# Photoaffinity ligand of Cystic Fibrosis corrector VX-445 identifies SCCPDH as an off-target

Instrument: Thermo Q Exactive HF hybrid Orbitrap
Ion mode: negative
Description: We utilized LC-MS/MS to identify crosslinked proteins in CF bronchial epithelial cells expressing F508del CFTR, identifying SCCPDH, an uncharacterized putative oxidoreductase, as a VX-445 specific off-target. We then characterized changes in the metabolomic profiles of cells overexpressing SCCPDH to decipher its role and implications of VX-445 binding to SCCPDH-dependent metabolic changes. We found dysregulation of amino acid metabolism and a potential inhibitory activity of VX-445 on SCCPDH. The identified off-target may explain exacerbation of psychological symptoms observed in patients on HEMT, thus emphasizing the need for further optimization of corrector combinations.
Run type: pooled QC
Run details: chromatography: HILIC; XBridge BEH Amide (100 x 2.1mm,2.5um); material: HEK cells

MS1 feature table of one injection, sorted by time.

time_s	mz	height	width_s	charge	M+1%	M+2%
316	74.025	3.5e4	3	-	-	-
316	71.014	2.7e4	5	-	-	-
317	179.056	1.5e5	6	1	8	-
317	151.061	1.2e5	7	-	-	-
317	310.151	3.7e4	2	-	-	-
317	331.055	3.0e4	2	-	-	-
317	208.072	2.6e4	5	-	-	-
317	225.061	4.6e4	4	-	-	-
317	266.088	2.5e4	3	-	-	-
318	230.007	1.1e5	3	1	5	8
318	214.048	4.3e4	3	-	-	-
318	397.930	4.1e4	3	-	-	-
318	565.853	4.5e4	2	-	-	-
318	481.892	4.3e4	3	-	-	-
318	616.755	3.1e4	4	-	-	-
318	649.815	3.1e4	3	-	-	-
318	700.717	2.6e4	2	-	-	-
319	784.679	2.4e4	2	-	-	-
322	760.173	4.5e4	6	-	-	-
323	674.710	4.9e4	6	-	-	-
323	885.116	4.0e4	7	-	-	-
323	720.687	7.7e4	7	-	-	-
323	300.879	6.0e4	5	-	-	-
323	970.077	4.9e4	7	-	-	-
323	927.097	3.5e4	4	-	-	-
323	299.884	3.3e4	4	-	-	-
323	846.133	2.4e4	6	-	-	-
323	118.930	2.4e4	6	-	-	-
323	552.763	1.1e5	5	1	12	11
323	930.592	3.6e4	6	-	-	-
323	761.172	2.9e4	7	1	54	-
324	927.595	1.9e5	7	-	-	-
324	468.801	8.7e4	6	-	-	-
324	887.115	5.4e4	4	1	43	-
324	929.096	5.3e4	6	1	40	-
324	843.135	4.3e4	6	-	-	-
324	718.192	3.3e4	6	-	-	-
324	970.574	2.5e5	7	-	-	-
324	843.633	2.3e5	8	1	72	38
324	968.576	2.1e5	8	1	78	-
324	842.633	1.6e5	8	-	-	-
324	758.672	1.4e5	8	-	-	-
324	804.649	1.0e5	6	1	15	18
324	844.134	5.9e4	8	-	-	-
324	801.155	4.5e4	6	-	-	-
324	759.671	1.9e5	8	1	70	33
324	384.840	9.7e4	5	-	-	-
324	636.725	9.0e4	6	-	-	-
324	1010.556	8.5e4	6	-	-	-
324	802.154	7.2e4	7	1	82	-
324	1012.058	5.7e4	2	1	76	49
324	971.076	5.2e4	4	-	-	-
324	717.193	3.4e4	2	-	-	-
324	1011.058	2.6e4	6	-	-	-
324	928.594	1.4e5	8	1	64	-
324	926.595	1.2e5	8	-	-	-
324	1011.556	1.1e5	8	1	99	-
324	1014.554	3.1e4	4	-	-	-
325	886.115	7.0e4	8	-	-	-
325	803.651	8.7e4	7	-	-	-
325	845.134	5.2e4	3	-	-	-
325	969.078	4.1e4	4	-	-	-
325	971.574	8.1e4	7	1	93	-
325	928.096	6.9e4	6	-	-	-
325	1013.555	5.6e4	8	-	-	-
326	675.709	5.8e4	6	1	35	20
326	759.174	3.1e4	8	-	-	-
328	877.627	2.6e4	8	1	69	39
329	232.005	1.0e5	6	1	8	7
329	483.890	2.6e4	5	-	-	-
329	112.985	2.0e5	8	-	-	-
329	399.928	2.4e4	6	-	-	-
330	784.679	2.9e4	4	-	-	-
330	616.755	3.8e4	5	-	-	-
330	700.717	3.2e4	5	-	-	-
331	532.793	5.5e4	5	1	10	36
331	179.056	9.8e4	2	-	-	-
331	289.102	1.0e5	4	1	17	-
331	333.092	4.3e4	4	1	19	-
331	448.831	5.8e4	5	-	-	-
332	152.986	4.6e4	4	-	-	-
332	364.870	6.8e4	5	-	-	-
332	280.908	5.6e4	5	-	-	-
332	216.031	2.6e4	5	-	-	-
333	196.947	2.7e4	5	-	-	-
334	167.020	8.1e4	3	-	-	-
334	348.896	2.6e4	3	-	-	-
334	179.056	2.1e5	4	1	7	-
334	71.014	3.8e4	4	-	-	-
335	269.088	9.3e4	1	1	8	-
335	208.072	2.7e4	6	-	-	-
335	328.107	2.5e4	2	-	-	-
335	299.121	2.8e4	4	-	-	-
335	119.034	2.7e4	6	-	-	-
336	187.072	1.6e5	4	-	-	-
336	132.029	1.6e5	2	-	-	-
336	128.035	6.5e4	7	-	-	-
336	187.108	5.2e4	4	-	-	-
336	105.019	5.6e4	4	-	-	-
336	88.040	2.8e4	4	-	-	-
336	174.040	2.6e4	5	-	-	-
337	175.035	1.7e5	2	-	-	-
337	160.024	9.9e4	3	-	-	-
337	173.056	6.3e4	4	-	-	-
337	259.130	3.1e4	4	-	-	-
337	132.029	1.7e5	2	1	5	-
337	385.322	8.2e4	4	1	17	-
337	173.009	7.9e4	3	-	-	-
337	275.089	6.7e4	4	-	-	-
337	555.484	5.9e4	4	1	25	-
337	147.029	5.3e4	5	-	-	-
337	198.991	3.7e4	3	-	-	-
337	246.062	2.7e4	4	-	-	-
337	133.013	2.6e4	5	-	-	-
337	206.103	1.4e5	4	1	8	-
337	473.245	5.4e4	4	1	25	-
337	146.082	5.2e4	4	-	-	-
337	216.163	2.2e5	4	1	12	-
337	285.073	1.8e5	4	1	13	-
337	203.067	8.3e4	4	-	-	-
337	129.019	2.8e4	4	-	-	-
338	175.035	1.6e5	2	1	6	-
338	92.996	9.4e4	8	-	-	-
338	138.970	6.4e4	3	-	-	-
338	220.988	6.1e4	4	-	-	-
338	217.013	6.0e4	4	-	-	-
338	243.062	5.0e4	4	-	-	-
338	197.149	3.7e4	3	-	-	-
338	94.981	3.1e4	4	-	-	-
338	660.387	2.9e4	4	-	-	-
338	283.147	2.6e4	6	-	-	-
338	185.006	1.2e5	4	-	-	-
338	154.965	6.9e4	4	-	-	-
338	167.016	4.8e4	4	-	-	-
338	101.024	4.6e4	4	-	-	-
338	96.960	4.3e4	4	-	-	-
338	202.997	2.5e5	4	1	6	3
338	302.099	1.8e5	4	1	12	-
338	490.224	1.1e5	4	1	20	-
338	289.068	3.2e4	4	-	-	-
338	235.003	5.7e4	4	-	-	-
338	240.051	5.3e4	4	-	-	-
338	378.098	5.0e4	4	-	-	-
338	285.001	2.7e4	5	-	-	-
338	355.020	2.7e4	27	-	-	-
338	512.206	2.7e4	3	-	-	-
339	291.007	3.9e4	26	-	-	-
339	144.991	3.6e4	25	-	-	-
339	437.023	2.5e4	26	-	-	-
339	368.999	2.4e4	27	-	-	-
339	106.041	1.9e5	1	-	-	-
339	304.079	6.4e4	4	1	12	-
339	455.014	2.7e4	26	-	-	-
339	187.941	2.7e4	6	-	-	-
339	188.981	1.5e5	3	-	-	-
339	100.933	9.1e4	2	-	-	-
339	96.970	5.5e4	19	-	-	-
339	110.024	3.3e4	4	-	-	-
339	226.995	2.9e4	25	-	-	-
339	144.923	4.3e4	3	-	-	-
339	118.917	4.1e4	2	-	-	-
339	176.998	3.1e4	21	-	-	-
339	115.920	2.8e4	4	-	-	-
339	267.010	2.7e4	6	-	-	-
339	116.995	2.5e4	25	-	-	-
340	231.931	1.1e5	6	-	-	-
340	170.987	3.5e4	24	-	-	-
340	325.065	3.3e4	4	-	-	-
340	323.013	3.2e4	30	-	-	-
340	358.018	3.1e4	6	-	-	-
340	256.059	2.8e4	5	-	-	-
340	116.928	1.3e5	18	-	-	-
340	342.044	8.0e4	4	-	-	-
340	82.954	3.1e4	2	-	-	-
340	209.004	2.7e4	24	-	-	-
340	341.004	3.2e4	29	-	-	-
342	130.992	2.7e4	25	-	-	-
342	146.938	3.0e4	18	-	-	-
343	259.001	3.7e4	26	-	-	-
343	106.040	6.3e4	1	-	-	-
343	134.865	4.2e4	14	-	-	-
343	293.049	3.4e4	13	-	-	-
344	308.998	2.8e4	29	-	-	-
344	161.045	3.3e4	15	-	-	-
344	113.024	3.1e4	13	-	-	-
344	225.061	8.8e4	13	-	-	-
344	136.862	2.9e4	12	-	-	-
345	134.864	6.4e4	15	-	-	-
345	269.088	7.9e4	12	-	-	-
345	71.014	4.5e4	12	-	-	-
346	215.033	2.1e5	15	1	7	34
346	242.052	3.2e4	14	-	-	-
346	289.102	3.3e4	6	-	-	-
346	273.017	2.6e4	24	-	-	-
347	132.867	1.2e5	14	-	-	-
348	152.996	2.7e4	25	-	-	-
349	102.957	3.2e4	13	-	-	-
350	174.956	3.7e4	13	-	-	-
351	84.009	2.4e4	19	-	-	-
352	94.995	3.7e4	27	-	-	-
353	241.010	2.9e4	24	-	-	-
354	146.965	3.5e4	9	-	-	-
354	360.130	3.7e4	4	1	19	-
354	264.028	3.6e4	5	1	17	-
354	399.097	3.4e4	3	1	18	-
354	451.110	3.3e4	4	-	-	-
354	238.025	3.0e4	4	-	-	-
355	383.123	2.0e5	3	1	21	-
355	265.044	3.2e4	3	-	-	-
355	405.105	2.6e4	4	-	-	-
355	172.957	3.8e4	4	-	-	-
356	316.041	1.4e5	5	1	12	-
356	129.975	4.6e4	4	-	-	-
356	519.098	3.0e4	4	-	-	-
356	157.011	4.3e4	3	-	-	-
356	384.029	1.0e5	3	1	18	-
357	452.017	9.1e4	3	1	21	-
357	184.059	6.9e4	7	-	-	-
357	192.109	8.9e4	8	-	-	-
357	520.004	6.3e4	4	-	-	-
357	587.992	5.5e4	4	1	22	-
358	655.980	5.0e4	4	1	20	-
358	600.035	3.2e4	4	-	-	-
358	668.023	3.2e4	5	-	-	-
358	791.956	2.7e4	4	-	-	-
358	532.047	2.5e4	6	-	-	-
358	723.968	4.9e4	3	-	-	-
358	659.973	2.6e4	3	-	-	-
359	736.011	2.9e4	4	-	-	-
359	116.071	1.4e5	11	1	7	-
359	803.998	2.5e4	4	-	-	-
359	798.430	3.4e4	4	-	-	-
359	866.418	3.3e4	4	-	-	-
359	760.411	3.2e4	3	-	-	-
359	764.436	3.0e4	5	-	-	-
360	124.007	2.4e5	1	-	-	-
360	730.443	2.8e4	4	-	-	-
360	832.424	2.9e4	4	-	-	-
360	794.405	2.9e4	3	-	-	-
360	934.406	2.6e4	4	-	-	-
360	696.449	2.4e4	5	-	-	-
361	900.412	3.4e4	3	-	-	-
361	862.390	2.8e4	7	-	-	-
362	124.121	2.0e5	13	1	8	-
362	828.398	2.7e4	6	-	-	-
362	191.994	1.1e5	2	-	-	-
364	657.957	6.3e4	12	-	-	-
364	963.901	2.6e4	4	-	-	-
365	759.370	7.9e4	12	-	-	-
365	963.333	5.5e4	8	-	-	-
365	997.894	3.9e4	9	-	-	-
365	522.915	3.5e4	7	-	-	-
365	963.868	4.2e4	8	-	-	-
365	827.859	5.3e4	6	-	-	-
366	962.831	1.3e5	8	-	-	-
366	725.376	8.2e4	11	-	-	-
366	997.326	4.9e4	6	-	-	-
366	759.905	3.8e4	6	-	-	-
366	623.394	3.3e4	7	-	-	-
366	827.927	2.8e4	3	-	-	-
366	622.892	1.1e5	12	-	-	-
366	793.364	7.1e4	12	-	-	-
366	827.893	4.2e4	9	-	-	-
366	964.369	2.6e4	3	-	-	-
366	894.844	2.0e5	7	-	-	-
366	453.926	1.1e5	11	-	-	-
366	1042.150	4.2e4	5	-	-	-
366	84.991	2.7e4	5	-	-	-
367	690.880	2.4e5	12	-	-	-
367	928.837	2.3e5	10	1	16	-
367	929.372	8.9e4	9	-	-	-
367	589.902	8.1e4	13	-	-	-
367	725.877	6.9e4	13	-	-	-
367	182.043	6.5e4	10	-	-	-
367	861.853	5.0e4	6	-	-	-
367	114.989	1.7e5	2	-	-	-
367	963.366	8.5e4	9	-	-	-
367	974.496	2.5e4	5	-	-	-
367	826.856	2.1e5	11	-	-	-
367	996.825	1.8e5	9	1	20	-
367	1030.818	7.4e4	7	1	26	-
367	691.382	6.7e4	11	-	-	-
367	691.415	5.9e4	11	1	22	-
367	929.340	4.9e4	8	-	-	-
367	521.981	4.6e4	9	-	-	-
367	861.887	3.9e4	8	-	-	-
367	1042.508	3.5e4	3	-	-	-
367	951.499	3.4e4	4	-	-	-
367	590.903	3.3e4	11	-	-	-
367	895.846	3.0e4	11	-	-	-
367	1031.855	2.8e4	4	-	-	-
368	356.999	2.8e4	32	-	-	-
368	793.397	1.1e5	10	-	-	-
368	827.358	6.8e4	9	-	-	-
368	861.352	6.6e4	9	-	-	-
368	929.874	5.0e4	2	-	-	-
368	454.927	4.7e4	8	-	-	-
368	318.018	3.7e4	3	-	-	-
368	1002.335	3.3e4	5	-	-	-
368	657.421	3.0e4	7	-	-	-
368	974.162	3.0e4	7	-	-	-
368	997.158	2.7e4	5	-	-	-
368	725.911	2.6e4	10	-	-	-
368	758.868	2.5e5	11	1	17	-
368	114.989	1.7e5	3	-	-	-
368	827.391	1.2e5	11	-	-	-
368	521.914	9.4e4	12	-	-	-
368	657.388	6.7e4	7	2	108	-
368	793.865	6.2e4	9	1	30	-
368	895.346	5.9e4	9	-	-	-
368	386.006	4.2e4	8	1	19	-
368	997.861	3.7e4	3	-	-	-
368	453.993	5.2e4	9	-	-	-
368	1019.488	3.8e4	2	-	-	-
368	1031.320	3.2e4	8	-	-	-
368	1042.482	3.0e4	4	-	-	-
369	589.969	7.0e4	11	1	16	-
369	259.982	5.1e4	14	-	-	-
369	895.913	3.2e4	7	-	-	-
369	793.899	4.0e4	9	-	-	-
369	691.883	3.3e4	11	-	-	-
369	691.917	2.7e4	3	-	-	-
369	283.001	2.5e4	3	-	-	-
369	114.055	1.2e5	11	-	-	-
369	725.409	1.0e5	10	-	-	-
369	861.920	7.3e4	11	1	21	-
369	895.880	4.3e4	9	-	-	-
369	997.359	8.4e4	8	-	-	-
369	968.342	3.4e4	9	-	-	-
369	963.834	3.0e4	7	-	-	-
369	930.377	2.5e4	12	-	-	-
370	895.378	1.1e5	10	-	-	-
370	861.385	9.7e4	9	-	-	-
370	759.403	9.2e4	11	1	16	-
370	1031.353	6.3e4	7	1	27	-
370	900.355	4.7e4	5	-	-	-
370	191.994	1.8e5	13	1	5	-
370	725.945	6.9e4	12	-	-	-
370	764.379	4.4e4	11	-	-	-
370	798.908	2.7e4	5	-	-	-
370	793.932	7.3e4	11	1	33	-
370	929.907	5.3e4	10	-	-	-
370	934.348	4.7e4	6	-	-	-
370	1036.329	2.7e4	10	-	-	-
371	798.373	5.5e4	5	-	-	-
371	866.360	5.4e4	5	-	-	-
371	968.877	3.4e4	3	-	-	-
371	126.002	7.1e4	13	-	-	-
371	730.385	4.8e4	5	-	-	-
371	934.883	3.5e4	2	-	-	-
371	696.391	3.5e4	6	-	-	-
371	866.896	3.2e4	3	1	26	-
372	832.367	5.5e4	4	-	-	-
372	871.872	3.8e4	3	-	-	-
372	939.859	2.6e4	4	1	31	-
372	803.884	4.9e4	4	-	-	-
372	832.902	2.6e4	4	-	-	-
372	667.908	7.4e4	6	-	-	-
372	900.890	2.7e4	4	-	-	-
372	79.957	3.8e4	8	-	-	-
373	735.896	6.5e4	5	-	-	-
373	152.119	5.9e4	2	-	-	-
373	125.010	3.2e4	10	-	-	-
373	182.074	1.3e5	2	-	-	-
373	531.932	9.5e4	6	-	-	-
373	463.944	9.2e4	5	-	-	-
373	599.920	7.2e4	6	-	-	-
373	215.160	1.8e5	6	-	-	-
374	327.970	9.0e4	13	-	-	-
374	395.957	8.9e4	13	1	8	-
374	152.119	6.1e4	4	-	-	-
374	487.110	3.4e4	4	-	-	-
374	208.072	3.1e4	10	-	-	-
374	623.085	2.8e4	4	-	-	-
374	555.098	3.3e4	4	-	-	-
375	419.122	3.4e4	5	-	-	-
376	163.061	3.5e4	8	-	-	-
376	183.075	3.7e4	8	-	-	-
376	157.011	3.2e4	26	-	-	-
377	179.056	2.4e5	3	-	-	-
377	84.009	2.6e4	27	-	-	-
378	271.104	8.5e4	6	1	11	-
378	179.056	2.5e5	3	-	-	-
378	295.065	4.9e4	7	-	-	-
379	219.045	6.5e4	6	-	-	-
379	244.067	3.3e4	6	-	-	-
379	217.048	1.9e5	6	-	-	-
380	132.867	1.2e5	9	-	-	-
380	134.864	6.5e4	9	-	-	-
380	134.865	4.4e4	8	-	-	-
380	136.862	3.3e4	8	-	-	-
383	235.926	1.0e5	51	-	-	-
386	192.928	2.5e4	38	-	-	-
388	143.034	3.2e4	7	-	-	-
389	119.034	5.1e4	8	-	-	-
389	161.045	4.2e4	9	-	-	-
389	215.033	2.4e5	10	1	8	35
389	242.052	6.5e4	9	-	-	-
389	71.014	4.5e4	8	-	-	-
389	113.024	4.3e4	8	-	-	-
